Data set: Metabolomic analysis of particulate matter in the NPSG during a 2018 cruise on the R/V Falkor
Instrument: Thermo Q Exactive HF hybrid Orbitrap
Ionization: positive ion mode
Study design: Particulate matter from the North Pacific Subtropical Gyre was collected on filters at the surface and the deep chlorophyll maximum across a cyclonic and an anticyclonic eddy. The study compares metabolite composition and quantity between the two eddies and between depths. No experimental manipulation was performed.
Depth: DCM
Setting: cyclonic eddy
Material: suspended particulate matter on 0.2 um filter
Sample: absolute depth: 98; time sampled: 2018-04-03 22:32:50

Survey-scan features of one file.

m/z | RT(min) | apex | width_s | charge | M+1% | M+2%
140.107 | 11.22 | 4.7e4 | 44 | - | - | -
137.096 | 11.24 | 3.0e5 | 559 | - | - | -
308.170 | 11.24 | 1.1e5 | 204 | - | - | -
60.058 | 11.24 | 9.2e4 | 20 | - | - | -
181.048 | 11.24 | 7.3e4 | 203 | - | - | -
101.985 | 11.24 | 7.0e4 | 204 | - | - | -
315.180 | 11.24 | 5.1e4 | 81 | - | - | -
332.170 | 11.24 | 5.0e4 | 25 | - | - | -
264.180 | 11.24 | 4.7e4 | 22 | - | - | -
266.160 | 11.24 | 4.6e4 | 140 | - | - | -
223.097 | 11.24 | 3.9e4 | 7 | - | - | -
185.117 | 11.25 | 1.1e5 | 414 | - | - | -
128.071 | 11.25 | 5.7e4 | 81 | - | - | -
273.170 | 11.25 | 4.7e4 | 40 | - | - | -
411.989 | 11.27 | 1.7e5 | 136 | - | - | -
169.122 | 11.27 | 7.4e4 | 196 | - | - | -
242.139 | 11.27 | 6.8e4 | 228 | - | - | -
350.181 | 11.27 | 6.5e4 | 88 | - | - | -
397.972 | 11.27 | 6.2e4 | 146 | - | - | -
272.186 | 11.27 | 5.1e4 | 17 | - | - | -
318.155 | 11.27 | 4.0e4 | 5 | - | - | -
179.143 | 11.28 | 4.7e4 | 31 | - | - | -
119.069 | 11.28 | 4.6e4 | 39 | - | - | -
254.999 | 11.28 | 4.5e4 | 15 | - | - | -
280.176 | 11.28 | 4.4e4 | 16 | - | - | -
289.165 | 11.28 | 4.3e4 | 17 | - | - | -
408.259 | 11.28 | 4.1e4 | 6 | - | - | -
269.035 | 11.30 | 1.1e5 | 117 | - | - | -
413.987 | 11.30 | 7.3e4 | 174 | - | - | -
140.067 | 11.30 | 6.6e4 | 130 | - | - | -
190.957 | 11.30 | 5.0e4 | 100 | - | - | -
191.107 | 11.30 | 4.6e4 | 17 | - | - | -
94.546 | 11.31 | 3.1e5 | 24 | - | - | -
99.081 | 11.31 | 1.2e5 | 215 | - | - | -
60.058 | 11.31 | 9.1e4 | 6 | - | - | -
261.133 | 11.31 | 4.8e4 | 13 | - | - | -
414.981 | 11.31 | 4.5e4 | 19 | - | - | -
101.108 | 11.31 | 4.2e4 | 14 | - | - | -
142.054 | 11.33 | 1.8e5 | 205 | - | - | -
149.060 | 11.33 | 4.8e4 | 25 | - | - | -
222.057 | 11.34 | 1.1e5 | 198 | - | - | -
233.980 | 11.34 | 8.4e4 | 173 | - | - | -
236.113 | 11.34 | 5.6e4 | 10 | - | - | -
390.212 | 11.34 | 4.8e4 | 46 | - | - | -
222.149 | 11.34 | 4.6e4 | 29 | - | - | -
240.123 | 11.37 | 4.6e4 | 8 | - | - | -
172.116 | 11.37 | 4.0e4 | 10 | - | - | -
215.164 | 11.39 | 8.7e4 | 213 | - | - | -
285.133 | 11.39 | 3.9e4 | 10 | - | - | -
678.996 | 11.42 | 5.1e4 | 12 | - | - | -
225.123 | 11.42 | 5.0e4 | 59 | - | - | -
231.123 | 11.42 | 4.7e4 | 92 | - | - | -
220.118 | 11.43 | 4.0e4 | 15 | - | - | -
272.970 | 11.45 | 2.9e5 | 4 | - | - | -
219.989 | 11.45 | 2.2e5 | 5 | - | - | -
111.056 | 11.45 | 1.3e5 | 241 | - | - | -
103.087 | 11.45 | 1.2e5 | 8 | - | - | -
112.087 | 11.45 | 9.9e4 | 6 | - | - | -
85.077 | 11.45 | 9.7e4 | 8 | - | - | -
225.207 | 11.45 | 9.1e4 | 175 | - | - | -
123.092 | 11.45 | 7.6e4 | 153 | - | - | -
224.128 | 11.45 | 6.9e4 | 177 | - | - | -
131.082 | 11.45 | 5.8e4 | 15 | - | - | -
127.098 | 11.45 | 5.7e4 | 15 | - | - | -
179.997 | 11.45 | 5.7e4 | 8 | - | - | -
313.164 | 11.45 | 5.6e4 | 50 | - | - | -
146.129 | 11.45 | 5.5e4 | 8 | - | - | -
382.130 | 11.45 | 5.4e4 | 22 | - | - | -
84.056 | 11.45 | 5.0e4 | 16 | - | - | -
138.066 | 11.45 | 4.0e4 | 11 | - | - | -
390.248 | 11.48 | 4.8e4 | 46 | - | - | -
154.005 | 11.48 | 4.5e4 | 30 | - | - | -
60.058 | 11.49 | 8.9e4 | 14 | - | - | -
184.097 | 11.49 | 3.8e4 | 5 | - | - | -
352.980 | 11.51 | 5.2e4 | 126 | - | - | -
247.166 | 11.51 | 4.0e4 | 10 | - | - | -
227.082 | 11.52 | 1.3e5 | 12 | - | - | -
223.096 | 11.52 | 3.9e4 | 9 | - | - | -
113.096 | 11.54 | 4.1e4 | 7 | - | - | -
95.049 | 11.55 | 7.0e4 | 15 | - | - | -
73.065 | 11.57 | 6.2e4 | 223 | - | - | -
112.051 | 11.57 | 5.8e4 | 64 | - | - | -
360.238 | 11.57 | 5.3e4 | 40 | - | - | -
227.212 | 11.57 | 4.2e4 | 9 | - | - | -
410.239 | 11.57 | 4.0e4 | 6 | - | - | -
167.143 | 11.58 | 4.6e4 | 26 | - | - | -
187.144 | 11.60 | 8.0e4 | 171 | - | - | -
141.014 | 11.60 | 3.8e4 | 12 | - | - | -
83.050 | 11.61 | 5.7e4 | 35 | - | - | -
94.546 | 11.64 | 3.1e5 | 44 | - | - | -
223.057 | 11.64 | 6.1e4 | 28 | - | - | -
290.269 | 11.64 | 4.9e4 | 21 | - | - | -
173.031 | 11.66 | 7.0e4 | 15 | - | - | -
192.138 | 11.66 | 4.7e4 | 13 | - | - | -
297.049 | 11.66 | 3.9e4 | 8 | - | - | -
60.058 | 11.67 | 7.5e4 | 4 | - | - | -
289.164 | 11.67 | 3.8e4 | 10 | - | - | -
88.076 | 11.69 | 3.2e5 | 214 | - | - | -
130.086 | 11.69 | 3.2e5 | 141 | - | - | -
272.970 | 11.69 | 3.1e5 | 4 | - | - | -
